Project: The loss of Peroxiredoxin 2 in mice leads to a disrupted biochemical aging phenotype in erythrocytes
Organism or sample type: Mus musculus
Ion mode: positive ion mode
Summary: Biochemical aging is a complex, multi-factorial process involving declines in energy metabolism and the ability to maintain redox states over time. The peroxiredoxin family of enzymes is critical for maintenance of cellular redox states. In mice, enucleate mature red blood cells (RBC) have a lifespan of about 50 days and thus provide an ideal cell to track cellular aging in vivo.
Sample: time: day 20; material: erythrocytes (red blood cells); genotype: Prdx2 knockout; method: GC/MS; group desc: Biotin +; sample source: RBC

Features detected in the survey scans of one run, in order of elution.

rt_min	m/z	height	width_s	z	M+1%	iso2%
13.08	281.1	1.8e5	11	-	-	-
13.08	96.4	7.9e4	3	-	-	-
13.09	146.5	1.0e5	3	-	-	-
13.09	372.3	1.1e5	1	-	-	-
13.10	74.1	9.7e4	1	-	-	-
13.10	373.2	5.9e4	2	-	-	-
13.10	299.5	9.2e4	3	-	-	-
13.11	71.1	9.3e4	1	-	-	-
13.11	70.1	5.7e4	1	-	-	-
13.11	148.2	8.5e4	1	-	-	-
13.12	193.2	9.1e4	1	-	-	-
13.12	206.0	9.0e4	5	-	-	-
13.13	191.1	1.0e5	8	-	-	-
13.13	72.3	9.3e4	2	-	-	-
13.15	216.7	5.9e4	2	-	-	-
13.16	96.2	9.8e4	2	-	-	-
13.16	148.1	6.8e4	4	-	-	-
13.16	191.2	1.0e5	3	-	-	-
13.16	117.2	6.5e4	2	-	-	-
13.16	145.2	6.3e4	2	-	-	-
13.16	116.7	5.7e4	2	-	-	-
13.17	132.7	9.8e4	2	-	-	-
13.17	67.1	8.4e4	3	-	-	-
13.17	71.9	7.5e4	2	-	-	-
13.17	131.0	7.0e4	1	-	-	-
13.17	204.3	6.2e4	1	-	-	-
13.18	217.2	6.2e4	3	-	-	-
13.18	116.2	7.8e4	1	-	-	-
13.18	205.2	6.0e4	3	-	-	-
13.19	79.1	9.3e4	1	-	-	-
13.19	80.1	7.1e4	1	-	-	-
13.19	78.0	6.2e4	2	-	-	-
13.20	206.4	1.4e5	1	-	-	-
13.20	299.2	1.1e5	2	-	-	-
13.21	190.8	7.6e4	3	-	-	-
13.22	133.1	1.0e5	2	-	-	-
13.22	310.8	9.2e4	1	-	-	-
13.22	146.3	6.7e4	10	-	-	-
13.22	165.3	5.8e4	2	-	-	-
13.22	298.8	7.2e4	3	-	-	-
